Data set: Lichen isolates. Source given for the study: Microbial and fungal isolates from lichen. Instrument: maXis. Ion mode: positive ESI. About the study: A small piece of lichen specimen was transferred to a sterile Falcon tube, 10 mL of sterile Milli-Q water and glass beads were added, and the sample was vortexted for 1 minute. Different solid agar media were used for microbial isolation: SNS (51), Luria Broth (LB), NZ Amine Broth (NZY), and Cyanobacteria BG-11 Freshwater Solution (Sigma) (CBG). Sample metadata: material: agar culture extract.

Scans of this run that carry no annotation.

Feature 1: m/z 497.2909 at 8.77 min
- 71.0640 <6>
- 124.0855 <21>
- 125.0886 <8>
- 136.0862 <5>
- 176.1693 <6>
- 177.1163 <5>
- 179.9726 <6>
- 181.0775 <6>
- 219.1479 <11>
- 227.1378 <6>
- 236.9402 <5>
- 238.1304 <5>
- 247.1529 <5>
- 251.1456 <9>
- 308.1584 <5>
- 353.2073 <6>
- 355.6579 <5>
- 362.0978 <5>
- 380.2124 <11>
- 381.2121 <8>
- 384.1829 <6>
- 393.9897 <5>
- 399.2258 <8>
- 401.0253 <6>
- 446.4744 <5>
- 454.0044 <6>
- 481.4771 <6>
- 497.2875 <100>

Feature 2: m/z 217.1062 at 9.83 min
- 56.9818 <10>
- 132.9444 <8>
- 136.9232 <6>
- 156.9657 <9>
- 176.9678 <7>
- 181.0875 <10>
- 194.9435 <14>
- 217.1038 <100>

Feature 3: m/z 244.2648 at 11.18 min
- 146.1377 <9>
- 158.2076 <6>
- 187.8401 <10>
- 199.1316 <8>
- 204.9722 <6>
- 221.9466 <6>
- 226.2519 <6>
- 240.8656 <6>
- 242.2830 <39>
- 244.2623 <100>

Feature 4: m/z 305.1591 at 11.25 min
- 73.0202 <5>
- 148.0737 <5>
- 163.8981 <5>
- 179.0260 <5>
- 182.9029 <5>
- 202.8940 <5>
- 209.1493 <5>
- 226.9620 <5>
- 227.8876 <6>
- 244.2537 <6>
- 244.9136 <5>
- 245.8916 <6>
- 246.1579 <6>
- 247.1301 <6>
- 247.1707 <6>
- 247.8972 <5>
- 256.2679 <7>
- 257.0682 <5>
- 263.9021 <8>
- 276.9491 <6>
- 280.8613 <9>
- 282.9365 <5>
- 285.8802 <5>
- 286.8873 <6>
- 294.3654 <6>
- 298.8764 <5>
- 302.1334 <5>
- 305.1564 <100>

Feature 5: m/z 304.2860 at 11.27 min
- 52.9961 <7>
- 118.0827 <5>
- 122.0781 <5>
- 122.9726 <6>
- 158.8866 <6>
- 171.0789 <6>
- 184.0241 <5>
- 198.2168 <6>
- 204.9107 <5>
- 215.8568 <5>
- 219.8933 <6>
- 236.0554 <6>
- 242.2450 <6>
- 245.9173 <8>
- 247.8875 <6>
- 252.7147 <6>
- 256.2605 <10>
- 259.1335 <7>
- 262.7182 <6>
- 262.8505 <5>
- 263.9132 <9>
- 269.9092 <6>
- 279.9111 <7>
- 285.1837 <7>
- 286.2703 <7>
- 290.1255 <5>
- 300.0540 <6>
- 304.2838 <100>

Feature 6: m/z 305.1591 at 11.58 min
- 117.0725 <6>
- 144.9609 <5>
- 201.2263 <5>
- 209.1115 <6>
- 211.0269 <5>
- 212.9656 <5>
- 239.7914 <5>
- 243.2030 <6>
- 245.8913 <12>
- 252.8885 <6>
- 261.1300 <7>
- 263.8936 <6>
- 265.8793 <5>
- 269.0007 <6>
- 272.1305 <5>
- 281.9124 <7>
- 286.9238 <6>
- 291.8943 <5>
- 303.1475 <6>
- 305.1565 <100>

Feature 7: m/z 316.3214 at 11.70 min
- 106.0834 <5>
- 133.9607 <4>
- 147.0435 <5>
- 156.8759 <5>
- 163.0352 <6>
- 186.9216 <4>
- 187.0277 <5>
- 230.8794 <5>
- 248.9100 <6>
- 252.2623 <4>
- 258.1379 <4>
- 259.1142 <4>
- 261.1815 <4>
- 261.8864 <5>
- 263.7643 <6>
- 273.8926 <5>
- 274.1865 <6>
- 282.2879 <5>
- 282.8858 <4>
- 283.2675 <5>
- 295.1063 <4>
- 299.0686 <4>
- 300.0814 <4>
- 300.2877 <7>
- 301.2893 <5>
- 313.7383 <6>
- 314.2038 <5>
- 316.3192 <100>

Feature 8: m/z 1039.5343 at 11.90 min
- 382.4560 <6>
- 385.3691 <5>
- 409.0196 <5>
- 528.2550 <5>
- 529.2517 <9>
- 529.7657 <6>
- 530.8916 <7>
- 531.1822 <5>
- 531.2541 <100>
- 532.2547 <47>
- 533.2300 <6>
- 533.2648 <8>
- 778.7526 <6>
- 782.4196 <7>
- 943.9838 <13>
- 977.0079 <5>

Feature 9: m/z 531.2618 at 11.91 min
- 222.1093 <5>
- 225.1212 <4>
- 243.1532 <5>
- 250.3092 <4>
- 300.2054 <5>
- 312.8364 <4>
- 321.8525 <4>
- 340.1920 <4>
- 365.1942 <5>
- 383.2271 <4>
- 404.1755 <4>
- 417.6789 <5>
- 425.8004 <4>
- 481.5024 <4>
- 502.1319 <4>
- 507.4488 <4>
- 519.5266 <4>
- 525.2219 <4>
- 528.7598 <6>
- 531.2566 <100>

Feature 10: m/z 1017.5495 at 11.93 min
- 136.0776 <6>
- 150.8424 <7>
- 171.1447 <6>
- 171.1803 <7>
- 199.1458 <7>
- 200.1408 <5>
- 219.1526 <10>
- 235.1409 <6>
- 247.1437 <24>
- 263.1361 <9>
- 275.0341 <9>
- 311.1375 <15>
- 312.1373 <7>
- 317.1832 <6>
- 346.2046 <10>
- 347.2176 <7>
- 363.1982 <6>
- 365.1837 <12>
- 383.2388 <6>
- 410.2038 <18>
- 438.2121 <6>
- 505.7734 <6>
- 507.6686 <7>
- 509.2760 <100>
- 510.2754 <24>
- 511.2895 <9>
- 530.2560 <6>
- 531.2664 <7>

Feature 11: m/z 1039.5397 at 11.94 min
- 204.8992 <8>
- 299.1821 <8>
- 377.1305 <12>
- 467.2411 <15>
- 510.0661 <11>
- 531.1832 <12>
- 531.2554 <100>
- 532.2575 <21>
- 532.3381 <5>
- 659.7270 <9>
- 886.7844 <9>
- 943.9857 <6>
- 945.0911 <10>

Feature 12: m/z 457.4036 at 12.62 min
- 50.0744 <5>
- 97.0642 <5>
- 99.0429 <5>
- 107.0853 <5>
- 112.0749 <6>
- 116.0518 <5>
- 116.0697 <18>
- 158.0689 <5>
- 158.0853 <5>
- 159.0822 <5>
- 160.1333 <6>
- 263.9001 <5>
- 289.9863 <6>
- 306.2776 <5>
- 310.2613 <5>
- 334.3189 <5>
- 354.3248 <5>
- 380.3147 <6>
- 386.3000 <5>
- 396.7752 <5>
- 398.3227 <8>
- 400.3155 <5>
- 404.3036 <5>
- 410.2563 <5>
- 417.5122 <6>
- 422.6848 <5>
- 430.0783 <5>
- 457.3980 <100>

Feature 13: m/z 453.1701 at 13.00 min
- 129.1238 <7>
- 239.0124 <8>
- 239.0832 <7>
- 239.1569 <47>
- 240.1740 <11>
- 295.1440 <6>
- 303.2340 <7>
- 314.3591 <7>
- 331.0658 <6>
- 365.3466 <7>
- 385.0216 <6>
- 385.3302 <6>
- 433.0721 <9>
- 453.1659 <100>

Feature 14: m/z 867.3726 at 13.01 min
- 235.7894 <3>
- 320.9107 <3>
- 339.0735 <3>
- 452.8298 <4>
- 453.1655 <100>
- 453.8469 <4>
- 454.1685 <34>
- 455.1673 <14>
- 565.1262 <3>
- 608.7119 <3>

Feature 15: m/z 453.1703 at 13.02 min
- 109.0989 <4>
- 117.0943 <3>
- 171.0140 <5>
- 179.1511 <3>
- 239.1598 <16>
- 241.1220 <4>
- 279.1926 <3>
- 310.8932 <3>
- 322.1209 <3>
- 335.4079 <3>
- 341.0779 <4>
- 341.2176 <4>
- 377.9510 <4>
- 385.0494 <5>
- 392.0918 <5>
- 415.7579 <4>
- 416.8259 <4>
- 417.3177 <3>
- 425.1689 <3>
- 444.9197 <4>
- 447.2023 <3>
- 453.1677 <100>

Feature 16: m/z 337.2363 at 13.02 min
- 122.0387 <6>
- 164.9726 <5>
- 209.1176 <8>
- 212.1331 <8>
- 213.0763 <6>
- 223.0926 <6>
- 239.1614 <27>
- 273.2188 <8>
- 278.1792 <6>
- 279.1709 <6>
- 295.8423 <5>
- 308.0327 <6>
- 337.2347 <100>

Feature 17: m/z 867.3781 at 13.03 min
- 453.0102 <3>
- 453.1677 <100>
- 454.1705 <18>
- 455.1688 <12>

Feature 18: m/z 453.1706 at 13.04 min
- 159.0825 <5>
- 184.9813 <3>
- 239.1634 <12>
- 239.1943 <5>
- 271.7240 <3>
- 292.1941 <3>
- 346.2508 <4>
- 349.0192 <5>
- 364.7044 <5>
- 389.9783 <3>
- 405.3495 <3>
- 410.8014 <3>
- 411.0879 <3>
- 415.0318 <5>
- 433.3916 <4>
- 435.3578 <4>
- 435.4035 <4>
- 437.8989 <4>
- 451.1801 <4>
- 451.2644 <5>
- 453.1668 <100>

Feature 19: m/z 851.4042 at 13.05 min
- 157.0980 <4>
- 180.0100 <4>
- 181.2056 <3>
- 232.9620 <4>
- 242.9396 <3>
- 362.7874 <3>
- 372.0540 <3>
- 386.7816 <3>
- 406.1633 <4>
- 429.5055 <4>
- 437.1913 <100>
- 438.1933 <36>
- 439.1988 <14>
- 440.2017 <3>
- 683.1414 <3>
- 762.3014 <3>
- 811.0691 <3>

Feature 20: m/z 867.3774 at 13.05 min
- 226.9499 <3>
- 296.1334 <4>
- 301.1136 <5>
- 453.1670 <100>
- 453.3134 <4>
- 453.6906 <4>
- 454.1703 <40>
- 455.1679 <17>
- 456.1751 <5>
- 510.8449 <6>
- 569.9388 <6>

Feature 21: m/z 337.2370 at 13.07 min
- 143.0359 <12>
- 168.0466 <6>
- 175.9737 <6>
- 187.9735 <6>
- 239.1640 <18>
- 289.0891 <8>
- 296.8630 <9>
- 315.8785 <6>
- 319.3048 <6>
- 335.3109 <9>
- 337.2325 <100>

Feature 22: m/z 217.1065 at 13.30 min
- 68.0266 <6>
- 87.0463 <5>
- 100.1115 <6>
- 111.1153 <20>
- 112.1234 <5>
- 129.1260 <4>
- 139.0249 <5>
- 146.1495 <4>
- 150.0783 <5>
- 158.9568 <5>
- 178.9085 <4>
- 184.0618 <4>
- 209.2209 <7>
- 217.1035 <100>

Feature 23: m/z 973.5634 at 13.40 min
- 153.9013 <3>
- 234.1756 <3>
- 285.8126 <3>
- 324.2605 <3>
- 335.1198 <4>
- 415.2140 <3>
- 428.1410 <4>
- 448.2043 <3>
- 450.7994 <3>
- 481.2759 <100>
- 482.2800 <20>
- 483.2784 <4>
- 515.2607 <84>
- 516.2625 <30>
- 517.2758 <12>
- 518.2792 <6>
- 559.2128 <4>

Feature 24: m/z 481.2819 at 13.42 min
- 146.0390 <4>
- 183.9351 <4>
- 272.8010 <5>
- 301.2516 <4>
- 307.2192 <4>
- 321.3373 <5>
- 351.6603 <4>
- 354.2179 <4>
- 355.2262 <4>
- 361.2346 <4>
- 386.7931 <5>
- 401.3201 <4>
- 404.1960 <4>
- 411.2087 <5>
- 415.2628 <5>
- 421.0992 <4>
- 443.5310 <4>
- 454.2668 <3>
- 461.4323 <6>
- 462.4220 <4>
- 464.4236 <4>
- 469.9560 <3>
- 479.4327 <20>
- 479.5049 <5>
- 481.2755 <100>

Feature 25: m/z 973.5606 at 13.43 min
- 99.9185 <4>
- 339.1910 <4>
- 419.0025 <5>
- 427.9805 <5>
- 445.6882 <4>
- 474.7445 <6>
- 480.9224 <4>
- 481.1676 <3>
- 481.2769 <73>
- 481.3590 <6>
- 482.2773 <21>
- 482.7612 <4>
- 483.2870 <7>
- 484.4135 <3>
- 484.8324 <4>
- 504.2488 <5>
- 514.3776 <4>
- 515.1230 <4>
- 515.2644 <100>
- 515.3604 <4>
- 515.6875 <6>
- 516.1757 <5>
- 516.2659 <36>
- 517.2724 <10>
- 611.2242 <5>
- 824.0038 <4>
- 868.3839 <6>

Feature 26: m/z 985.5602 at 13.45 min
- 118.1517 <7>
- 120.0788 <7>
- 142.9691 <7>
- 173.0864 <8>
- 199.1430 <12>
- 219.1506 <9>
- 247.1435 <24>
- 248.1481 <7>
- 267.1514 <10>
- 268.1426 <8>
- 295.1421 <14>
- 296.1429 <8>
- 301.1838 <13>
- 346.2096 <25>
- 347.2209 <6>
- 349.1893 <11>
- 376.2339 <8>
- 394.2118 <34>
- 395.2130 <10>
- 422.2058 <8>
- 448.6965 <9>
- 465.2856 <14>
- 472.5732 <7>
- 487.9215 <7>
- 493.2811 <100>
- 493.4147 <7>
- 494.2867 <47>
- 495.2807 <18>

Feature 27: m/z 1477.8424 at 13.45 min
- 171.1463 <5>
- 173.9804 <6>
- 201.1668 <5>
- 219.1510 <6>
- 247.1497 <18>
- 267.1441 <9>
- 269.1606 <6>
- 295.1425 <7>
- 296.1461 <5>
- 299.7777 <6>
- 301.1868 <7>
- 346.2116 <18>
- 347.2126 <5>
- 374.2676 <6>
- 394.2124 <8>
- 395.2228 <6>
- 465.2820 <29>
- 466.2739 <9>
- 493.2788 <100>
- 494.2838 <56>
- 495.2898 <13>
- 515.2501 <8>
- 741.3763 <5>
- 985.5582 <36>
- 986.5378 <19>
- 987.6804 <6>
- 1303.8304 <6>
- 1367.0604 <6>

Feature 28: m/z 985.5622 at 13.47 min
- 120.0815 <6>
- 187.0899 <5>
- 199.1435 <8>
- 219.1457 <14>
- 247.1432 <22>
- 267.1446 <12>
- 272.1168 <5>
- 295.1385 <12>
- 296.1492 <6>
- 299.9738 <5>
- 301.1884 <5>
- 329.1917 <5>
- 346.2126 <10>
- 347.2080 <5>
- 394.2086 <5>
- 395.2089 <8>
- 398.8346 <5>
- 408.3146 <5>
- 465.2830 <9>
- 483.8102 <5>
- 492.7071 <5>
- 493.2776 <100>
- 493.9316 <5>
- 494.2837 <25>
- 495.2826 <13>
- 496.2699 <5>
- 515.2371 <6>
- 929.0593 <5>

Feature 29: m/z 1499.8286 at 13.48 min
- 353.2471 <4>
- 436.0790 <3>
- 507.2326 <3>
- 512.2384 <4>
- 515.2628 <100>
- 516.2635 <27>
- 517.2661 <15>
- 518.2422 <3>
- 1007.5109 <11>
- 1008.5186 <11>
- 1009.5457 <4>
- 1079.4716 <3>
- 1205.7363 <3>
- 1287.3376 <3>
- 1429.6780 <3>

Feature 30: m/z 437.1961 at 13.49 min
- 129.0491 <3>
- 133.9652 <4>
- 151.1457 <4>
- 174.8138 <4>
- 175.9551 <4>
- 200.8425 <5>
- 219.0469 <4>
- 226.9406 <4>
- 240.1059 <3>
- 270.2328 <3>
- 274.0052 <4>
- 275.9458 <3>
- 289.1633 <3>
- 300.0123 <4>
- 300.8299 <4>
- 302.3058 <3>
- 329.7957 <3>
- 339.2383 <4>
- 354.8807 <4>
- 384.1315 <4>
- 399.3364 <5>
- 402.2691 <3>
- 408.1292 <4>
- 419.4135 <4>
- 421.3653 <10>
- 422.3749 <4>
- 435.2781 <4>
- 437.1927 <100>

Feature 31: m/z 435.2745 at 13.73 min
- 184.8783 <5>
- 219.0972 <5>
- 275.1631 <6>
- 283.2744 <5>
- 287.7979 <4>
- 312.1682 <6>
- 321.7922 <5>
- 339.1873 <5>
- 341.3277 <5>
- 348.7216 <6>
- 349.0785 <4>
- 351.3953 <4>
- 360.7430 <5>
- 363.9482 <4>
- 367.2094 <5>
- 374.2260 <5>
- 375.8488 <4>
- 376.7908 <5>
- 392.2458 <5>
- 393.8670 <5>
- 415.2546 <5>
- 415.4209 <6>
- 417.2596 <15>
- 418.6847 <4>
- 426.8900 <5>
- 432.7701 <4>
- 433.2634 <5>
- 435.2715 <100>

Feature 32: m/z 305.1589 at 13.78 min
- 98.9301 <3>
- 145.0232 <3>
- 153.1318 <5>
- 169.0129 <4>
- 172.8589 <3>
- 174.8692 <3>
- 177.9515 <3>
- 191.0119 <5>
- 203.9289 <4>
- 217.8233 <4>
- 218.8703 <3>
- 232.2090 <3>
- 237.9121 <3>
- 238.2192 <4>
- 243.7466 <3>
- 249.0231 <3>
- 255.7293 <3>
- 263.8420 <3>
- 263.8970 <3>
- 285.3113 <3>
- 285.8629 <3>
- 288.8860 <3>
- 289.1736 <4>
- 300.8888 <5>
- 302.2887 <3>
- 302.9222 <4>
- 303.1465 <3>
- 305.1567 <100>

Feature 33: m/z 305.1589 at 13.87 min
- 87.0723 <5>
- 153.9803 <7>
- 155.9450 <6>
- 208.8153 <9>
- 209.8664 <6>
- 216.9108 <6>
- 225.1633 <6>
- 256.7170 <7>
- 261.1367 <7>
- 263.9197 <7>
- 280.8698 <8>
- 293.1813 <7>
- 303.1360 <13>
- 303.2033 <6>
- 305.1561 <100>

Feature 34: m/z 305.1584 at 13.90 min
- 132.0579 <4>
- 189.0120 <4>
- 190.8718 <5>
- 196.0735 <4>
- 200.9161 <5>
- 239.1603 <4>
- 257.0394 <6>
- 259.0664 <4>
- 285.2813 <4>
- 285.9473 <4>
- 286.2873 <4>
- 301.8496 <5>
- 303.1358 <15>
- 303.2066 <4>
- 305.1560 <100>

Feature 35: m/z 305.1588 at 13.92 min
- 63.0409 <4>
- 123.9524 <3>
- 149.8786 <4>
- 156.1764 <3>
- 164.8244 <4>
- 167.8817 <4>
- 185.1248 <3>
- 190.1329 <3>
- 191.7969 <3>
- 197.1900 <3>
- 210.9348 <3>
- 220.9100 <3>
- 232.7434 <3>
- 238.1734 <3>
- 242.1554 <3>
- 243.0172 <4>
- 249.0140 <3>
- 253.8774 <4>
- 258.1127 <4>
- 265.8538 <3>
- 269.2559 <4>
- 270.9437 <4>
- 273.1169 <3>
- 280.8668 <4>
- 282.1001 <3>
- 283.8612 <3>
- 303.1405 <10>
- 305.1565 <100>

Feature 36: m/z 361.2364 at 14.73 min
- 159.9772 <4>
- 184.8779 <4>
- 286.1657 <3>
- 292.3228 <4>
- 296.2767 <5>
- 300.1522 <3>
- 301.1459 <4>
- 311.1033 <4>
- 317.8481 <5>
- 343.2240 <100>
- 344.2271 <27>
- 345.2292 <8>
- 357.8301 <5>
- 358.0184 <5>
- 358.2663 <4>
- 359.2706 <7>
- 361.2353 <23>

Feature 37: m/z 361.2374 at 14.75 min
- 147.0798 <4>
- 155.9524 <3>
- 176.9519 <3>
- 226.9557 <4>
- 229.7649 <3>
- 279.2887 <4>
- 297.8893 <3>
- 300.1552 <5>
- 301.1512 <3>
- 305.6720 <3>
- 332.1422 <4>
- 338.0445 <3>
- 343.1723 <4>
- 343.2231 <100>
- 344.2247 <37>
- 345.2348 <3>
- 355.8527 <3>
- 359.2610 <3>
- 361.2328 <32>

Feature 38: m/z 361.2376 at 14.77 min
- 188.7958 <4>
- 343.2231 <100>
- 344.2268 <25>
- 361.2350 <50>

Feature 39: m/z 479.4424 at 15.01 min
- 114.1133 <10>
- 125.1029 <11>
- 155.9749 <11>
- 168.0906 <11>
- 169.0726 <10>
- 211.1197 <7>
- 225.1389 <8>
- 226.9589 <9>
- 241.0540 <11>
- 281.2649 <9>
- 293.0997 <11>
- 321.3222 <27>
- 332.7522 <10>
- 378.7949 <9>
- 382.4605 <9>
- 421.3622 <23>
- 422.3681 <9>
- 423.3552 <11>
- 441.2873 <10>
- 448.3225 <8>
- 461.4302 <57>
- 462.4287 <11>
- 463.4280 <14>
- 465.0330 <7>
- 465.2090 <11>
- 477.2982 <8>
- 477.4284 <8>
- 479.4379 <100>

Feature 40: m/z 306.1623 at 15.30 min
- 141.9101 <36>
- 148.0496 <26>
- 149.0237 <55>
- 150.0274 <24>
- 161.1351 <20>
- 184.0271 <32>
- 187.1452 <26>
- 188.9930 <29>
- 217.8659 <28>
- 223.1046 <27>
- 258.7528 <22>
- 304.2336 <23>
- 304.3482 <28>
- 306.1585 <100>

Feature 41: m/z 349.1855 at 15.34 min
- 70.0374 <6>
- 82.9564 <6>
- 126.0260 <7>
- 133.8340 <6>
- 165.0030 <5>
- 168.8214 <9>
- 233.0194 <5>
- 249.7837 <7>
- 287.7504 <7>
- 292.0711 <5>
- 293.2458 <6>
- 306.0785 <7>
- 307.2642 <5>
- 324.0917 <7>
- 340.9781 <6>
- 345.2769 <7>
- 347.1892 <6>
- 349.1815 <100>

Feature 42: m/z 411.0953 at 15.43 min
- 102.0684 <4>
- 173.0785 <3>
- 177.0947 <3>
- 184.8915 <3>
- 199.9774 <3>
- 204.9246 <3>
- 219.0408 <4>
- 228.0511 <4>
- 247.1387 <4>
- 253.2144 <4>
- 268.3187 <3>
- 301.1163 <5>
- 311.1943 <4>
- 313.2094 <3>
- 324.2347 <3>
- 328.4054 <3>
- 351.8462 <3>
- 352.0964 <6>
- 355.0079 <4>
- 368.1667 <3>
- 369.2903 <3>
- 371.1597 <3>
- 374.3139 <3>
- 403.1955 <5>
- 409.1762 <4>
- 409.2487 <3>
- 409.2987 <5>
- 411.0934 <100>

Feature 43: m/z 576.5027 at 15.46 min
- 156.0194 <8>
- 215.8624 <9>
- 218.9997 <11>
- 219.1765 <17>
- 235.0989 <10>
- 245.0780 <9>
- 267.9309 <9>
- 295.1129 <10>
- 298.3111 <8>
- 301.1389 <100>
- 302.1417 <14>
- 305.0908 <9>
- 312.1431 <10>
- 316.3133 <14>
- 319.1463 <7>
- 460.7841 <9>
- 517.2833 <7>
- 520.2071 <12>
- 534.3603 <5>
- 549.7963 <8>
- 570.2749 <7>

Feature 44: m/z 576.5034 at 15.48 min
- 48.0627 <6>
- 107.9646 <7>
- 142.0118 <5>
- 146.1568 <5>
- 156.0245 <5>
- 156.9682 <5>
- 167.1782 <7>
- 214.0272 <6>
- 219.1730 <7>
- 220.9452 <7>
- 224.9184 <5>
- 237.2372 <10>
- 245.1624 <5>
- 269.0596 <5>
- 295.3082 <6>
- 297.0825 <5>
- 298.3087 <14>
- 299.2977 <5>
- 300.3332 <5>
- 301.1411 <100>
- 302.1404 <12>
- 303.1518 <7>
- 304.2227 <5>
- 306.2151 <6>
- 319.1412 <5>
- 442.8477 <5>
- 452.1652 <6>
- 573.4167 <7>

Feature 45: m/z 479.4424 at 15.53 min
- 125.1033 <7>
- 161.1321 <6>
- 161.2054 <7>
- 163.0935 <6>
- 183.7890 <7>
- 188.1042 <8>
- 225.1333 <19>
- 226.1346 <6>
- 229.0953 <6>
- 258.7520 <6>
- 291.0853 <6>
- 301.1527 <7>
- 303.1089 <5>
- 322.3238 <6>
- 405.2923 <6>
- 408.6530 <6>
- 415.3430 <6>
- 421.3573 <13>
- 422.3711 <10>
- 443.0482 <7>
- 446.4144 <6>
- 449.9032 <8>
- 461.4272 <44>
- 461.5149 <7>
- 462.3790 <7>
- 462.4295 <21>
- 462.4817 <9>
- 479.4370 <100>

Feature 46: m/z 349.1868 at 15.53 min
- 90.9781 <8>
- 93.9984 <6>
- 153.0848 <7>
- 172.9529 <7>
- 201.7799 <5>
- 210.1631 <6>
- 235.0104 <7>
- 277.0112 <6>
- 291.0527 <7>
- 306.0807 <6>
- 307.0818 <6>
- 308.1053 <5>
- 319.2252 <5>
- 324.0824 <8>
- 329.2089 <6>
- 341.2315 <6>
- 347.2168 <11>
- 349.1818 <100>

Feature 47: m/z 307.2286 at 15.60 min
- 46.0152 <5>
- 149.0208 <15>
- 149.0898 <4>
- 150.0286 <4>
- 164.1577 <4>
- 166.9542 <4>
- 179.1404 <4>
- 193.7806 <5>
- 210.0276 <4>
- 215.8740 <5>
- 239.1599 <4>
- 251.1474 <4>
- 289.0955 <4>
- 301.0093 <3>
- 304.2362 <5>
- 304.8718 <4>
- 305.0908 <3>
- 305.1567 <100>
- 305.2547 <6>

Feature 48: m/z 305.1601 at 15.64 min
- 62.0571 <1>
- 67.9660 <2>
- 90.9194 <2>
- 117.9573 <2>
- 122.9175 <2>
- 129.9893 <2>
- 149.0242 <11>
- 167.0189 <2>
- 174.8825 <2>
- 188.0829 <2>
- 195.8952 <2>
- 201.9614 <2>
- 208.0482 <1>
- 229.9039 <2>
- 242.8341 <1>
- 252.1299 <2>
- 252.9174 <2>
- 256.8703 <2>
- 259.1754 <2>
- 275.9463 <2>
- 283.8745 <1>
- 287.8926 <2>
- 301.1415 <4>
- 302.1365 <1>
- 302.2097 <2>
- 303.1497 <3>
- 303.3107 <2>
- 305.1567 <100>

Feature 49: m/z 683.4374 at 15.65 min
- 150.8231 <7>
- 156.0744 <7>
- 206.2178 <7>
- 291.2218 <6>
- 297.1446 <7>
- 346.7921 <8>
- 442.8524 <7>
- 481.8615 <6>
- 482.7357 <8>
- 497.2566 <6>
- 531.8943 <6>
- 597.3169 <12>
- 613.5690 <6>
- 650.0659 <6>
- 656.7153 <7>
- 660.5002 <9>
- 669.1061 <6>
- 681.4707 <5>
- 683.4340 <100>

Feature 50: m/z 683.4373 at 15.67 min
- 65.9352 <5>
- 158.9669 <5>
- 226.9438 <7>
- 240.9148 <5>
- 271.9633 <6>
- 287.1436 <4>
- 288.8997 <5>
- 301.1341 <5>
- 309.8586 <4>
- 325.0781 <4>
- 393.0577 <6>
- 409.7570 <5>
- 416.0986 <6>
- 417.2443 <5>
- 422.9431 <5>
- 428.8867 <6>
- 429.8270 <5>
- 435.2330 <6>
- 467.0221 <5>
- 512.1815 <4>
- 526.0530 <6>
- 545.1681 <5>
- 569.8386 <5>
- 597.3196 <4>
- 601.3785 <5>
- 640.9886 <4>
- 662.3477 <5>
- 683.4334 <100>

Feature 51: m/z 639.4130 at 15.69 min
- 171.1100 <83>
- 175.1113 <69>
- 177.1690 <93>
- 210.1806 <76>
- 335.0283 <74>
- 407.2945 <65>
- 430.9373 <100>
- 457.0919 <94>
- 521.3110 <72>
- 527.2856 <70>
- 549.6845 <76>
- 563.7964 <100>
- 579.2840 <89>
- 636.5461 <93>
